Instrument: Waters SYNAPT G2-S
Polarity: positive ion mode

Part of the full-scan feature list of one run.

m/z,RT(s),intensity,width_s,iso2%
884.587,850,1.2e3,14,-
940.694,850,1.2e3,23,-
790.535,850,1.1e3,21,-
965.705,850,1.1e3,39,-
607.487,850,1.1e3,80,-
791.537,850,1.1e3,21,-
721.546,850,1.1e3,22,-
925.617,850,1.0e3,19,-
659.485,850,9.3e2,35,-
879.665,850,9.1e2,21,-
911.601,850,9.0e2,23,-
619.453,850,8.5e2,19,-
883.570,852,3.5e3,35,-
867.591,852,3.5e3,55,-
675.484,852,2.8e3,37,-
618.618,852,2.7e3,80,-
795.616,852,2.5e3,63,-
663.457,852,1.7e3,14,-
341.018,852,1.7e3,21,-
783.570,852,1.4e3,82,-
837.676,852,1.4e3,92,-
391.342,852,1.3e3,22,-
978.754,852,1.3e3,21,-
917.698,852,1.2e3,20,-
641.516,852,1.0e3,41,-
661.513,852,9.6e2,32,-
799.514,852,9.0e2,21,-
686.582,852,8.5e2,74,-
536.165,854,6.1e4,24,33
817.553,854,7.0e3,87,-
415.036,854,6.3e3,19,31
735.551,854,3.5e3,42,-
751.526,854,3.0e3,32,-
557.095,854,2.7e3,21,-
297.046,854,2.3e3,21,-
885.581,854,2.2e3,26,-
645.469,854,2.1e3,55,-
958.685,854,2.1e3,8,-
897.679,854,2.0e3,69,-
785.591,854,1.8e3,10,-
871.573,854,1.8e3,23,-
775.569,854,1.8e3,28,-
445.083,854,1.6e3,19,-
819.537,854,1.5e3,28,-
757.503,854,1.5e3,19,-
950.726,854,1.5e3,45,-
820.629,854,1.4e3,70,-
830.560,854,1.4e3,69,-
713.438,854,1.4e3,39,-
804.604,854,1.2e3,88,-
777.524,854,1.1e3,25,-
743.487,854,1.1e3,15,-
564.196,854,1.1e3,14,-
620.532,854,1.0e3,97,-
988.654,854,1.0e3,19,-
675.532,854,9.6e2,14,-
675.507,854,8.9e2,17,-
815.543,856,1.9e4,44,-
281.051,856,1.4e4,23,-
503.107,856,7.5e3,24,28
519.138,856,6.5e3,24,34
647.465,856,3.8e3,38,-
661.444,856,2.6e3,37,-
592.501,856,2.4e3,92,-
826.588,856,2.1e3,30,-
439.378,856,1.9e3,96,-
801.527,856,1.9e3,35,-
558.096,856,1.8e3,17,-
670.611,856,1.6e3,90,-
182.190,856,1.5e3,111,-
844.575,856,1.5e3,60,-
559.093,856,1.4e3,17,-
789.527,856,1.4e3,78,-
551.504,856,1.4e3,17,-
797.589,856,1.3e3,53,-
326.965,856,1.2e3,19,-
929.638,856,1.1e3,14,-
355.247,856,1.1e3,37,-
772.524,856,1.0e3,10,-
909.592,856,9.8e2,15,-
703.511,856,8.8e2,23,-
660.569,856,8.4e2,17,-
811.569,860,3.3e3,89,-
628.514,860,2.7e3,26,-
733.513,860,2.5e3,18,-
819.574,860,1.9e3,111,-
985.639,860,1.5e3,49,-
743.542,860,1.3e3,37,-
971.658,862,1.0e4,46,-
805.557,862,4.2e3,37,-
807.574,862,3.9e3,30,-
649.443,862,3.9e3,20,-
631.491,862,3.8e3,72,-
953.663,862,3.1e3,73,-
997.672,862,3.1e3,22,-
829.556,862,3.0e3,34,-
855.576,862,2.8e3,26,-
831.573,862,2.4e3,10,-
941.699,862,2.2e3,30,-
837.586,862,2.1e3,28,-
